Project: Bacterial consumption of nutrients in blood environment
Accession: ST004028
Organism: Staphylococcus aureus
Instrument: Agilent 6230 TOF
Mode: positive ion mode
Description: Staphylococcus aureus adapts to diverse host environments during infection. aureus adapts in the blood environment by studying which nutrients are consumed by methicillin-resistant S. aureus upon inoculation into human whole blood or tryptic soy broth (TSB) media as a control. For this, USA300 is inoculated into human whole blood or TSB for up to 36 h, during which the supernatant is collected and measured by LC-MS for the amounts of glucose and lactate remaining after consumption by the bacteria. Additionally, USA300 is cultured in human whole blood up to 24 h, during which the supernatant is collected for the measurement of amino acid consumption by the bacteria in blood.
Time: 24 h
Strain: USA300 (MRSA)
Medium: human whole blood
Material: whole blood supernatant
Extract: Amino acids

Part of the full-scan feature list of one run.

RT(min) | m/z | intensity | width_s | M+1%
22.70 | 203.060 | 1.7e4 | 21 | -
22.72 | 278.203 | 1.9e4 | 16 | -
22.72 | 236.118 | 1.0e4 | 15 | -
22.72 | 146.575 | 6.9e3 | 22 | -
22.73 | 337.055 | 1.1e4 | 94 | -
22.73 | 150.124 | 1.0e4 | 155 | -
22.75 | 159.006 | 1.3e4 | 19 | -
22.75 | 327.076 | 1.1e4 | 64 | -
22.75 | 351.171 | 6.6e3 | 9 | -
22.77 | 281.140 | 1.1e4 | 12 | -
22.77 | 272.103 | 9.9e3 | 32 | -
22.77 | 280.158 | 9.9e3 | 5 | -
22.77 | 219.056 | 8.6e3 | 121 | -
22.78 | 241.102 | 3.4e4 | 9 | -
22.78 | 277.132 | 1.1e4 | 13 | -
22.78 | 291.103 | 1.1e4 | 36 | -
22.80 | 154.074 | 7.4e3 | 19 | -
22.82 | 235.115 | 1.4e4 | 9 | -
22.82 | 219.102 | 6.4e3 | 7 | -
22.82 | 252.990 | 6.3e3 | 36 | -
22.83 | 322.183 | 1.7e4 | 10 | -
22.83 | 325.161 | 7.9e3 | 17 | -
22.83 | 399.245 | 7.5e3 | 34 | -
22.83 | 248.151 | 7.3e3 | 29 | -
22.85 | 279.125 | 1.4e4 | 8 | -
22.85 | 313.996 | 8.1e3 | 11 | -
22.85 | 352.955 | 8.1e3 | 79 | -
22.87 | 199.127 | 9.4e3 | 37 | -
22.87 | 315.027 | 7.9e3 | 5 | -
22.87 | 351.181 | 6.9e3 | 9 | -
22.88 | 297.156 | 1.3e4 | 40 | -
22.88 | 276.213 | 6.9e3 | 22 | -
22.90 | 159.078 | 6.9e3 | 20 | -
22.92 | 199.129 | 9.6e3 | 6 | -
22.92 | 113.048 | 9.0e3 | 36 | -
22.93 | 182.992 | 1.1e4 | 40 | -
22.95 | 171.087 | 1.5e4 | 6 | -
22.95 | 262.097 | 1.2e4 | 19 | -
22.95 | 192.083 | 9.5e3 | 9 | -
22.95 | 323.163 | 8.6e3 | 19 | -
